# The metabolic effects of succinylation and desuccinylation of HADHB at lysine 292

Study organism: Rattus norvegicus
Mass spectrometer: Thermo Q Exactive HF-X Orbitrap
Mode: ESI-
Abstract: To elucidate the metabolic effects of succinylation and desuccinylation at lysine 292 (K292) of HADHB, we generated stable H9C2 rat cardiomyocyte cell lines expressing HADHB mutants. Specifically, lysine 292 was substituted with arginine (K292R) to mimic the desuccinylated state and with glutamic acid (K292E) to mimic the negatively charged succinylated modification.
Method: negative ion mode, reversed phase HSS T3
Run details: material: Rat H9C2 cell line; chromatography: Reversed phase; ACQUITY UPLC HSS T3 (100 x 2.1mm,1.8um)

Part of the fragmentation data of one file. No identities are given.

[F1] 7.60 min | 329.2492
mz:59.0127 relInt:20
mz:99.9248 relInt:46
mz:100.9325 relInt:13
mz:115.9196 relInt:28
mz:116.9270 relInt:4
mz:117.9338 relInt:100
mz:284.2408 relInt:7
mz:285.2573 relInt:12
mz:317.1399 relInt:4
mz:329.2490 relInt:74

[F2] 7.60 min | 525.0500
mz:78.9577 relInt:100
mz:80.9641 relInt:4
mz:116.9270 relInt:4
mz:226.9964 relInt:14

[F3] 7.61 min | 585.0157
mz:78.9577 relInt:100
mz:83.0494 relInt:8
mz:226.9964 relInt:18
mz:228.9734 relInt:6
mz:286.9617 relInt:6

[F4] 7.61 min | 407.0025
mz:78.9577 relInt:25
mz:79.9561 relInt:20
mz:80.9641 relInt:100
mz:82.9601 relInt:5
mz:94.9798 relInt:4
mz:95.9329 relInt:4
mz:96.9589 relInt:39
mz:106.9796 relInt:4
mz:110.9838 relInt:20
mz:122.9750 relInt:67
mz:124.0063 relInt:26
mz:150.0355 relInt:4
mz:167.0113 relInt:16
mz:237.2208 relInt:7
mz:239.2377 relInt:14
mz:267.2671 relInt:9
mz:362.2839 relInt:91
mz:363.1814 relInt:28
mz:363.2921 relInt:27
mz:363.3618 relInt:7
mz:379.3575 relInt:16
mz:388.2520 relInt:5

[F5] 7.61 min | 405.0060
mz:59.0125 relInt:4
mz:78.9577 relInt:4
mz:79.9559 relInt:24
mz:80.9639 relInt:100
mz:82.9598 relInt:5
mz:95.9339 relInt:5
mz:96.9587 relInt:46
mz:99.9248 relInt:4
mz:122.9747 relInt:4
mz:124.0059 relInt:20
mz:164.9861 relInt:8
mz:279.2672 relInt:4
mz:361.3485 relInt:6

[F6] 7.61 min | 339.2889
mz:170.0030 relInt:5
mz:183.0119 relInt:100
mz:184.0185 relInt:17
mz:198.0339 relInt:5

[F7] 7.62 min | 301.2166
mz:78.9578 relInt:60
mz:284.9901 relInt:4
mz:301.2185 relInt:100

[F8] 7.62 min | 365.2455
mz:78.9577 relInt:8
mz:79.9560 relInt:12
mz:80.9639 relInt:100
mz:81.9521 relInt:8
mz:82.9599 relInt:18
mz:94.9798 relInt:4
mz:96.9586 relInt:25
mz:98.9550 relInt:11
mz:98.9635 relInt:5
mz:301.0275 relInt:4
mz:321.2832 relInt:5

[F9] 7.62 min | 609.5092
mz:78.9578 relInt:6
mz:152.9946 relInt:5
mz:279.2318 relInt:100
mz:280.2367 relInt:10

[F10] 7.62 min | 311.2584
mz:183.0121 relInt:100
mz:184.0187 relInt:23
mz:197.0264 relInt:8
mz:198.0340 relInt:7
mz:311.2556 relInt:14

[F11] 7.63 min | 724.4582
mz:99.9248 relInt:49
mz:115.9196 relInt:11
mz:116.9270 relInt:20
mz:157.9660 relInt:27
mz:255.2322 relInt:100
mz:256.2374 relInt:7
mz:339.1980 relInt:4
mz:355.1584 relInt:7
mz:358.1814 relInt:10
mz:371.1492 relInt:4
mz:651.4245 relInt:6

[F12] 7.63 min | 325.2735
mz:170.0037 relInt:4
mz:183.0121 relInt:100
mz:184.0189 relInt:20
mz:197.0262 relInt:14
mz:198.0336 relInt:9
mz:325.2766 relInt:11

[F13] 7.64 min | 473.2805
mz:78.9579 relInt:2
mz:79.9561 relInt:6
mz:80.9641 relInt:8
mz:96.9590 relInt:1
mz:106.9798 relInt:2
mz:124.0062 relInt:2
mz:149.0971 relInt:4
mz:205.1580 relInt:11
mz:206.1618 relInt:1
mz:267.1132 relInt:3
mz:311.2025 relInt:2
mz:323.2032 relInt:2
mz:457.2467 relInt:4
mz:458.2570 relInt:1
mz:473.2862 relInt:100

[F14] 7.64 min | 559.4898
mz:79.9562 relInt:6
mz:80.9641 relInt:12
mz:96.9590 relInt:9
mz:229.2124 relInt:100
mz:230.2178 relInt:8

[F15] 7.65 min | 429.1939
mz:99.9247 relInt:5
mz:100.9328 relInt:100
mz:101.9330 relInt:5
mz:115.9196 relInt:88
mz:116.9270 relInt:10
mz:128.0347 relInt:4
mz:172.9535 relInt:5

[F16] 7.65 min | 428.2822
mz:99.9248 relInt:5
mz:100.9328 relInt:89
mz:102.0547 relInt:4
mz:115.9196 relInt:100
mz:116.9271 relInt:10
mz:128.0347 relInt:13
mz:172.9531 relInt:4
mz:298.2546 relInt:8
mz:340.3008 relInt:6
mz:384.2920 relInt:5

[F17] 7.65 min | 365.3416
mz:78.9577 relInt:3
mz:79.9560 relInt:4
mz:80.9640 relInt:25
mz:81.9521 relInt:3
mz:82.9602 relInt:6
mz:94.9798 relInt:2
mz:96.9589 relInt:12
mz:98.9550 relInt:4
mz:218.2726 relInt:2
mz:321.2894 relInt:1
mz:345.2741 relInt:1
mz:365.3453 relInt:100

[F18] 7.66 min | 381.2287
mz:79.9560 relInt:13
mz:80.9639 relInt:18
mz:82.9600 relInt:5
mz:96.9588 relInt:100
mz:111.9283 relInt:8
mz:122.9748 relInt:7
mz:363.2209 relInt:7

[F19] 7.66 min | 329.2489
mz:59.0127 relInt:30
mz:71.0125 relInt:3
mz:83.0486 relInt:3
mz:85.9439 relInt:4
mz:99.9248 relInt:37
mz:100.9327 relInt:14
mz:101.9385 relInt:4
mz:115.9196 relInt:20
mz:117.9339 relInt:75
mz:118.9342 relInt:4
mz:231.2109 relInt:6
mz:284.2421 relInt:6
mz:285.2608 relInt:15
mz:329.2489 relInt:100

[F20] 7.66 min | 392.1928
mz:59.0126 relInt:7
mz:79.9560 relInt:9
mz:80.9640 relInt:100
mz:87.0075 relInt:9
mz:95.9330 relInt:31
mz:96.9590 relInt:12
mz:106.9798 relInt:4
mz:112.9359 relInt:18
mz:124.0064 relInt:9
mz:133.9910 relInt:17
mz:297.2636 relInt:6
mz:310.2231 relInt:10
mz:392.1911 relInt:36

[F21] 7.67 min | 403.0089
mz:59.0127 relInt:5
mz:79.9560 relInt:57
mz:80.9639 relInt:100
mz:96.9587 relInt:16
mz:99.9247 relInt:48
mz:100.9327 relInt:8
mz:106.9795 relInt:10
mz:115.9195 relInt:21
mz:116.9269 relInt:29
mz:124.0060 relInt:8
mz:160.8413 relInt:10
mz:162.8368 relInt:6
mz:289.0543 relInt:9
mz:324.2902 relInt:6
mz:358.2380 relInt:36
mz:359.2467 relInt:11
mz:367.2257 relInt:11

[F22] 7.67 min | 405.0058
mz:59.0128 relInt:7
mz:79.9561 relInt:30
mz:80.9641 relInt:100
mz:82.9601 relInt:4
mz:95.9330 relInt:7
mz:96.9590 relInt:99
mz:99.9248 relInt:25
mz:100.9252 relInt:6
mz:106.9796 relInt:5
mz:115.9200 relInt:10
mz:116.9272 relInt:20
mz:122.9754 relInt:6
mz:124.0062 relInt:23
mz:162.8374 relInt:7
mz:229.2128 relInt:7
mz:279.2669 relInt:9
mz:293.1788 relInt:9
mz:367.2268 relInt:5

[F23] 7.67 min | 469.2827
mz:61.9871 relInt:4
mz:78.9576 relInt:4
mz:79.9560 relInt:8
mz:80.9640 relInt:4
mz:96.9588 relInt:77
mz:98.9550 relInt:4
mz:100.9327 relInt:4
mz:115.9195 relInt:14
mz:122.9748 relInt:6
mz:152.9943 relInt:3
mz:241.2163 relInt:4
mz:469.2878 relInt:100

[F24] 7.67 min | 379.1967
mz:56.9794 relInt:12
mz:79.9560 relInt:7
mz:80.9640 relInt:100
mz:96.9589 relInt:16
mz:99.9249 relInt:6
mz:106.9797 relInt:5
mz:116.9271 relInt:9
mz:124.0063 relInt:7
mz:379.1983 relInt:19

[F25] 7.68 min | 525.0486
mz:78.9577 relInt:100
mz:79.9560 relInt:4
mz:226.9966 relInt:15

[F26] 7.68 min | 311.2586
mz:170.0031 relInt:4
mz:183.0120 relInt:100
mz:184.0186 relInt:19
mz:197.0262 relInt:7
mz:198.0336 relInt:7

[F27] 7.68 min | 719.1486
mz:59.0127 relInt:10
mz:61.9871 relInt:16
mz:78.9577 relInt:100
mz:79.9560 relInt:13
mz:80.9640 relInt:10
mz:96.9589 relInt:27
mz:98.0535 relInt:6
mz:116.9270 relInt:10
mz:152.9942 relInt:33
mz:166.9419 relInt:6
mz:183.0121 relInt:8
mz:184.8167 relInt:6
mz:196.8957 relInt:8
mz:253.2174 relInt:13
mz:255.2322 relInt:25
mz:279.2319 relInt:8
mz:281.2470 relInt:27
mz:282.2516 relInt:11
mz:283.2622 relInt:9
mz:311.1685 relInt:30
mz:312.1714 relInt:8
mz:325.1837 relInt:41
mz:339.1981 relInt:19
mz:621.3092 relInt:7

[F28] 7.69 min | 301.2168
mz:59.0127 relInt:16
mz:78.9578 relInt:94
mz:284.9899 relInt:15
mz:301.2184 relInt:100

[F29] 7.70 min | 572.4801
mz:59.0127 relInt:5
mz:61.9871 relInt:15
mz:78.9578 relInt:45
mz:79.9561 relInt:54
mz:80.9641 relInt:91
mz:83.0486 relInt:5
mz:95.9511 relInt:6
mz:96.9591 relInt:86
mz:99.9248 relInt:6
mz:112.9357 relInt:4
mz:115.9196 relInt:7
mz:116.9270 relInt:16
mz:124.0061 relInt:13
mz:124.8585 relInt:4
mz:125.0954 relInt:4
mz:152.9946 relInt:19
mz:178.8761 relInt:4
mz:239.2380 relInt:5
mz:241.2171 relInt:100
mz:242.2218 relInt:23
mz:255.2322 relInt:5
mz:269.7432 relInt:4
mz:301.0163 relInt:8
mz:339.1981 relInt:5
mz:363.7242 relInt:4
mz:368.0441 relInt:5
mz:430.2966 relInt:4

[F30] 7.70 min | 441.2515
mz:59.0126 relInt:5
mz:79.9560 relInt:11
mz:80.9640 relInt:6
mz:96.9589 relInt:76
mz:115.9198 relInt:5
mz:122.9750 relInt:5
mz:423.1529 relInt:5
mz:441.2530 relInt:100
